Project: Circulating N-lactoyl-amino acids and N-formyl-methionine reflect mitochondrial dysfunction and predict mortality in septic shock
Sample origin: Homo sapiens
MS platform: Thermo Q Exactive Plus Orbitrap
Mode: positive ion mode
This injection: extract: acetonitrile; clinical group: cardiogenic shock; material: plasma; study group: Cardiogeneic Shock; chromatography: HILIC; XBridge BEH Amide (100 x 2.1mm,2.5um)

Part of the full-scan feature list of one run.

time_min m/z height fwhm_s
6.01 340.991 4.8e5 7
6.01 253.999 4.4e5 7
6.01 257.009 3.5e5 7
6.01 199.006 3.3e5 6
6.01 281.009 3.2e5 8
6.01 364.992 2.7e5 7
6.01 504.997 1.7e5 5
6.01 587.000 1.6e5 6
6.03 259.027 1.0e6 7
6.03 184.073 6.8e5 6
6.03 109.026 5.8e5 6
6.03 280.091 5.1e5 5
6.03 587.040 4.2e5 7
6.03 332.106 4.2e5 6
6.03 505.036 4.1e5 7
6.03 125.000 3.2e5 3
6.03 292.976 2.7e5 13
6.03 446.994 2.0e5 8
6.03 87.055 1.9e5 8
6.03 83.060 1.7e5 10
6.03 606.955 1.7e5 21
6.03 118.086 1.2e5 12
6.04 261.046 1.0e6 6
6.04 217.082 9.5e5 6
6.04 239.064 8.6e5 6
6.04 414.108 5.8e5 6
6.04 239.014 3.6e5 5
6.04 698.416 2.2e5 16
6.04 317.924 1.7e5 10
6.04 136.021 1.5e5 12
6.06 87.977 6.9e5 32
6.06 283.027 5.4e5 5
6.06 627.891 3.6e5 17
6.06 721.875 2.9e5 14
6.06 651.853 2.1e5 9
6.06 897.862 1.8e5 13
6.08 251.952 4.3e5 25
6.08 873.900 3.8e5 16
6.08 451.905 2.6e5 18
6.08 459.921 1.9e5 13
6.08 178.009 1.9e5 17
6.08 663.833 1.3e5 6
6.08 74.060 1.3e5 9
6.08 827.838 1.3e5 8
6.10 668.893 1.1e6 17
6.10 128.949 9.4e5 21
6.10 750.896 9.2e5 17
6.10 656.913 7.9e5 16
6.10 302.070 7.7e5 7
6.10 159.076 5.8e5 6
6.10 192.024 5.3e5 6
6.10 709.894 4.6e5 17
6.10 460.923 4.5e5 17
6.10 214.006 4.3e5 7
6.10 545.889 3.8e5 12
6.10 680.873 3.4e5 6
6.10 148.060 3.3e5 6
6.10 226.976 3.0e5 23
6.10 481.428 3.0e5 12
6.10 466.076 2.8e5 7
6.10 296.009 2.3e5 5
6.10 296.918 2.0e5 9
6.10 815.858 1.9e5 12
6.10 74.096 1.7e5 8
6.10 252.953 1.3e5 8
6.12 176.103 7.4e5 6
6.12 384.072 5.9e5 7
6.12 575.411 2.1e5 14
6.12 733.856 1.8e5 5
6.12 135.003 1.3e5 8
6.14 492.907 9.4e5 15
6.14 264.118 8.3e5 7
6.14 182.115 7.8e5 7
6.14 646.911 5.9e5 22
6.14 791.898 4.9e5 17
6.14 105.000 3.8e5 21
6.14 624.929 3.3e5 13
6.14 463.886 3.1e5 12
6.14 520.944 2.5e5 14
6.14 481.915 2.3e5 12
6.14 868.956 2.2e5 8
6.14 199.990 2.2e5 16
6.14 833.901 1.6e5 13
6.14 557.870 1.6e5 7
6.16 128.958 9.6e5 32
6.16 551.952 2.0e5 13
6.16 652.920 1.5e5 8
6.18 738.916 1.1e6 16
6.18 615.911 9.5e5 16
6.18 972.944 8.4e5 8
6.18 633.453 7.0e5 10
6.18 914.903 5.5e5 14
6.18 104.956 5.2e5 12
6.18 75.444 4.7e5 6
6.18 351.019 4.4e5 13
6.18 104.980 4.4e5 8
6.18 128.960 3.7e5 24
6.18 891.443 3.6e5 14
6.18 469.447 3.6e5 7
6.18 522.429 3.5e5 21
